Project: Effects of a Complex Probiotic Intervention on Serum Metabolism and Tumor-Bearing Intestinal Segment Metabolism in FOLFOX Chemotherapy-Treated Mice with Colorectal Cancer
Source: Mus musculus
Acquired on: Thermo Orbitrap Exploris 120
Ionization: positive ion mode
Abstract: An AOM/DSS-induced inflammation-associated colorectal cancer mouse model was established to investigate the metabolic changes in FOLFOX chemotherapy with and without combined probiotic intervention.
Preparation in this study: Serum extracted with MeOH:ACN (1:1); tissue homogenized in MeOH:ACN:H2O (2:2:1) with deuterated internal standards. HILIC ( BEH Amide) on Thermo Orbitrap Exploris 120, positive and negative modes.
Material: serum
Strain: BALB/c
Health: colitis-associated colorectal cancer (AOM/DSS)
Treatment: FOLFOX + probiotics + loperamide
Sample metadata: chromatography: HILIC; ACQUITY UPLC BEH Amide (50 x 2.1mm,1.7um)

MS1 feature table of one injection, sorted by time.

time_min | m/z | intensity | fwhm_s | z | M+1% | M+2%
2.85 | 87.026 | 1.4e5 | 4 | - | - | -
2.85 | 215.139 | 1.4e5 | 3 | - | - | -
2.85 | 518.323 | 8.1e4 | 4 | - | - | -
2.85 | 232.118 | 6.8e4 | 7 | - | - | -
2.86 | 175.119 | 3.4e6 | 12 | 1 | 6 | -
2.86 | 148.097 | 2.4e6 | 3 | - | - | -
2.86 | 239.100 | 1.6e6 | 3 | - | - | -
2.86 | 256.094 | 7.3e5 | 5 | 1 | 13 | -
2.86 | 255.074 | 6.2e5 | 4 | - | - | -
2.86 | 115.087 | 2.3e5 | 11 | - | - | -
2.86 | 97.076 | 2.0e5 | 19 | - | - | -
2.86 | 249.085 | 2.0e5 | 5 | - | - | -
2.86 | 161.128 | 2.0e5 | 12 | - | - | -
2.86 | 163.050 | 1.7e5 | 16 | - | - | -
2.86 | 84.044 | 1.6e5 | 16 | - | - | -
2.86 | 129.102 | 1.4e5 | 18 | - | - | -
2.86 | 203.150 | 9.1e4 | 15 | - | - | -
2.86 | 88.087 | 9.0e4 | 16 | - | - | -
2.86 | 189.160 | 8.8e4 | 16 | - | - | -
2.87 | 120.048 | 1.2e6 | 11 | - | - | -
2.87 | 221.092 | 7.1e5 | 5 | - | - | -
2.87 | 246.134 | 6.7e5 | 5 | - | - | -
2.87 | 156.077 | 5.5e5 | 6 | - | - | -
2.87 | 122.081 | 5.0e5 | 13 | - | - | -
2.87 | 184.073 | 4.4e5 | 5 | - | - | -
2.87 | 245.149 | 4.0e5 | 8 | - | - | -
2.87 | 525.102 | 3.7e5 | 3 | - | - | -
2.87 | 297.121 | 3.4e5 | 5 | - | - | -
2.87 | 217.118 | 3.0e5 | 3 | - | - | -
2.87 | 650.116 | 2.3e5 | 3 | - | - | -
2.87 | 218.093 | 2.2e5 | 11 | - | - | -
2.87 | 112.050 | 1.8e5 | 11 | - | - | -
2.87 | 236.103 | 1.7e5 | 7 | - | - | -
2.87 | 136.062 | 1.3e5 | 17 | - | - | -
2.87 | 275.073 | 1.3e5 | 5 | - | - | -
2.87 | 234.087 | 1.3e5 | 11 | - | - | -
2.87 | 237.087 | 1.2e5 | 5 | - | - | -
2.87 | 260.160 | 1.2e5 | 3 | - | - | -
2.87 | 128.082 | 1.2e5 | 18 | - | - | -
2.87 | 219.076 | 1.2e5 | 4 | - | - | -
2.87 | 497.342 | 1.1e5 | 4 | - | - | -
2.88 | 376.051 | 3.5e6 | 3 | - | - | -
2.88 | 773.077 | 3.0e6 | 4 | 1 | 21 | 31
2.88 | 876.109 | 2.7e6 | 3 | 1 | 31 | 34
2.88 | 523.048 | 2.4e6 | 4 | 1 | 15 | 16
2.88 | 108.011 | 2.2e6 | 3 | - | - | -
2.88 | 398.033 | 1.9e6 | 3 | - | - | -
2.88 | 163.978 | 1.5e6 | 3 | - | - | -
2.88 | 1018.152 | 1.4e6 | 3 | 1 | 35 | -
2.88 | 89.035 | 1.3e6 | 13 | - | - | -
2.88 | 127.021 | 1.2e6 | 3 | - | - | -
2.88 | 1143.167 | 9.3e5 | 3 | - | - | -
2.88 | 539.019 | 8.3e5 | 5 | - | - | -
2.88 | 697.101 | 8.1e5 | 2 | - | - | -
2.88 | 648.062 | 8.0e5 | 5 | 1 | 35 | 23
2.88 | 768.121 | 7.5e5 | 2 | 1 | 59 | -
2.88 | 585.555 | 5.7e5 | 3 | 1 | 60 | -
2.88 | 127.019 | 5.3e5 | 3 | - | - | -
2.88 | 707.562 | 4.8e5 | 4 | 1 | 56 | 29
2.88 | 593.540 | 4.7e5 | 5 | 1 | 57 | -
2.88 | 204.995 | 4.7e5 | 7 | - | - | -
2.88 | 710.568 | 4.3e5 | 3 | 1 | 58 | -
2.88 | 718.555 | 4.2e5 | 4 | - | - | -
2.88 | 83.060 | 4.1e5 | 19 | - | - | -
2.88 | 1023.103 | 4.1e5 | 3 | 1 | 51 | 35
2.88 | 378.046 | 4.1e5 | 3 | - | - | -
2.88 | 719.554 | 4.1e5 | 3 | - | - | -
2.88 | 699.575 | 4.0e5 | 4 | 1 | 70 | -
2.88 | 758.570 | 3.9e5 | 5 | - | - | -
2.88 | 656.047 | 3.9e5 | 5 | 2 | 49 | -
2.88 | 689.587 | 3.7e5 | 2 | - | - | -
2.88 | 518.092 | 3.6e5 | 3 | - | - | -
2.88 | 770.069 | 3.5e5 | 4 | - | - | -
2.88 | 143.048 | 3.2e5 | 3 | - | - | -
2.88 | 781.061 | 2.7e5 | 4 | 2 | 52 | -
2.88 | 898.087 | 2.5e5 | 4 | 1 | 72 | -
2.88 | 242.079 | 2.5e5 | 3 | - | - | -
2.88 | 895.083 | 2.4e5 | 3 | - | - | -
2.88 | 400.030 | 2.3e5 | 3 | - | - | -
2.88 | 844.569 | 2.1e5 | 4 | - | - | -
2.88 | 843.568 | 2.0e5 | 4 | - | - | -
2.88 | 835.583 | 2.0e5 | 3 | - | - | -
2.88 | 524.371 | 2.0e5 | 5 | - | - | -
2.88 | 150.000 | 1.9e5 | 4 | - | - | -
2.88 | 824.591 | 1.9e5 | 3 | - | - | -
2.88 | 541.018 | 1.9e5 | 3 | - | - | -
2.88 | 888.092 | 1.9e5 | 3 | - | - | -
2.88 | 887.098 | 1.8e5 | 3 | 2 | 58 | -
2.88 | 825.589 | 1.8e5 | 3 | - | - | -
2.88 | 246.022 | 1.8e5 | 5 | - | - | -
2.88 | 949.606 | 1.7e5 | 3 | 1 | 71 | -
2.88 | 958.587 | 1.7e5 | 3 | - | - | -
2.88 | 223.006 | 1.5e5 | 5 | - | - | -
2.88 | 189.018 | 1.5e5 | 6 | - | - | -
2.88 | 960.595 | 1.4e5 | 3 | 1 | 88 | -
2.88 | 594.041 | 1.4e5 | 3 | - | - | -
2.88 | 906.076 | 1.4e5 | 3 | - | - | -
2.88 | 968.583 | 1.3e5 | 3 | - | - | -
2.88 | 969.583 | 1.3e5 | 3 | - | - | -
2.88 | 1039.079 | 1.2e5 | 3 | - | - | -
2.88 | 895.580 | 1.1e5 | 3 | - | - | -
2.88 | 703.573 | 1.1e5 | 3 | - | - | -
2.88 | 777.067 | 1.1e5 | 3 | - | - | -
2.88 | 1013.109 | 1.1e5 | 3 | - | - | -
2.88 | 945.750 | 1.0e5 | 3 | - | - | -
2.88 | 170.092 | 8.4e4 | 7 | - | - | -
2.89 | 148.004 | 3.4e6 | 4 | - | - | -
2.89 | 143.118 | 5.0e5 | 3 | - | - | -
2.89 | 255.134 | 4.4e5 | 3 | - | - | -
2.89 | 237.123 | 3.8e5 | 3 | - | - | -
2.89 | 832.577 | 3.2e5 | 4 | 1 | 69 | -
2.89 | 168.077 | 2.7e5 | 9 | - | - | -
2.89 | 896.082 | 2.5e5 | 4 | - | - | -
2.89 | 273.018 | 2.2e5 | 3 | - | - | -
2.89 | 1021.092 | 2.1e5 | 4 | 1 | 74 | -
2.89 | 183.113 | 1.5e5 | 16 | - | - | -
2.89 | 648.562 | 1.3e5 | 3 | - | - | -
2.89 | 833.073 | 1.1e5 | 3 | - | - | -
2.89 | 1020.597 | 1.0e5 | 3 | - | - | -
2.89 | 228.134 | 1.0e5 | 3 | - | - | -
2.91 | 147.113 | 3.0e6 | 9 | - | - | -
2.91 | 157.097 | 1.4e6 | 3 | - | - | -
2.91 | 171.076 | 1.3e6 | 4 | - | - | -
2.91 | 168.044 | 4.4e5 | 3 | - | - | -
2.91 | 162.076 | 4.2e5 | 5 | - | - | -
2.91 | 144.982 | 4.1e5 | 10 | - | - | -
2.91 | 84.081 | 4.0e5 | 16 | - | - | -
2.91 | 101.071 | 3.7e5 | 9 | - | - | -
2.91 | 637.070 | 3.1e5 | 4 | - | - | -
2.91 | 244.108 | 3.1e5 | 8 | - | - | -
2.91 | 274.165 | 2.9e5 | 4 | - | - | -
2.91 | 168.066 | 2.9e5 | 3 | - | - | -
2.91 | 771.067 | 2.9e5 | 4 | - | - | -
2.91 | 762.082 | 2.5e5 | 4 | 2 | 49 | -
2.91 | 145.097 | 2.3e5 | 5 | - | - | -
2.91 | 331.137 | 2.0e5 | 3 | - | - | -
2.91 | 227.102 | 2.0e5 | 6 | - | - | -
2.91 | 249.098 | 1.9e5 | 5 | - | - | -
2.91 | 763.081 | 1.9e5 | 4 | - | - | -
2.91 | 646.554 | 1.2e5 | 3 | - | - | -
2.91 | 269.057 | 1.2e5 | 5 | - | - | -
2.91 | 279.134 | 1.1e5 | 5 | - | - | -
2.91 | 285.031 | 8.7e4 | 4 | - | - | -
2.92 | 396.023 | 3.2e6 | 3 | - | - | -
2.92 | 395.526 | 2.0e6 | 3 | - | - | -
2.92 | 582.547 | 1.0e6 | 5 | 1 | 50 | -
2.92 | 160.097 | 9.3e5 | 5 | - | - | -
2.92 | 457.532 | 7.1e5 | 3 | 1 | 41 | -
2.92 | 116.071 | 6.4e5 | 11 | - | - | -
2.92 | 520.039 | 6.2e5 | 4 | 1 | 42 | -
2.92 | 346.176 | 6.1e5 | 2 | - | - | -
2.92 | 180.087 | 6.1e5 | 6 | - | - | -
2.92 | 332.517 | 6.1e5 | 3 | - | - | -
2.92 | 298.138 | 6.1e5 | 2 | - | - | -
2.92 | 645.055 | 5.9e5 | 5 | 2 | 40 | -
2.92 | 396.524 | 5.9e5 | 3 | - | - | -
2.92 | 276.155 | 5.7e5 | 3 | - | - | -
2.92 | 133.097 | 5.6e5 | 11 | - | - | -
2.92 | 574.558 | 5.2e5 | 5 | - | - | -
2.92 | 198.097 | 4.6e5 | 11 | - | - | -
2.92 | 153.088 | 4.5e5 | 8 | - | - | -
2.92 | 152.071 | 4.1e5 | 3 | - | - | -
2.92 | 789.047 | 4.1e5 | 5 | - | - | -
2.92 | 575.557 | 3.9e5 | 2 | - | - | -
2.92 | 250.080 | 3.8e5 | 5 | - | - | -
2.92 | 526.314 | 3.8e5 | 3 | - | - | -
2.92 | 404.510 | 3.6e5 | 3 | - | - | -
2.92 | 914.060 | 3.3e5 | 5 | 1 | 29 | 39
2.92 | 583.048 | 3.2e5 | 3 | - | - | -
2.92 | 646.053 | 3.2e5 | 4 | - | - | -
2.92 | 286.107 | 2.6e5 | 3 | - | - | -
2.92 | 266.054 | 2.5e5 | 7 | - | - | -
2.92 | 352.129 | 2.2e5 | 4 | - | - | -
2.92 | 638.068 | 2.1e5 | 4 | - | - | -
2.92 | 700.077 | 2.0e5 | 4 | - | - | -
2.92 | 244.079 | 1.8e5 | 3 | - | - | -
2.92 | 708.062 | 1.7e5 | 4 | - | - | -
2.92 | 520.540 | 1.6e5 | 3 | - | - | -
2.92 | 130.050 | 1.3e5 | 11 | - | - | -
2.92 | 576.058 | 1.2e5 | 4 | - | - | -
2.92 | 354.145 | 1.2e5 | 3 | - | - | -
2.92 | 306.994 | 1.2e5 | 5 | - | - | -
2.92 | 189.123 | 1.1e5 | 4 | - | - | -
2.92 | 174.112 | 1.1e5 | 3 | - | - | -
2.92 | 309.166 | 1.0e5 | 9 | - | - | -
2.92 | 88.022 | 7.7e4 | 6 | - | - | -
2.92 | 191.139 | 7.6e4 | 3 | - | - | -
2.93 | 137.071 | 2.4e6 | 5 | 1 | 7 | -
2.93 | 344.032 | 1.6e6 | 4 | 1 | 8 | -
2.93 | 398.021 | 1.4e6 | 3 | 1 | 22 | 26
2.93 | 469.047 | 1.4e6 | 3 | 1 | 12 | -
2.93 | 270.010 | 1.4e6 | 3 | - | - | -
2.93 | 328.055 | 1.0e6 | 3 | - | - | -
2.93 | 383.116 | 9.1e5 | 4 | 1 | 13 | -
2.93 | 524.096 | 7.2e5 | 3 | - | - | -
2.93 | 397.021 | 6.4e5 | 2 | - | - | -
2.93 | 453.069 | 6.1e5 | 3 | - | - | -
2.93 | 200.044 | 5.9e5 | 3 | - | - | -
2.93 | 263.061 | 5.1e5 | 4 | - | - | -
2.93 | 664.030 | 4.7e5 | 6 | - | - | -
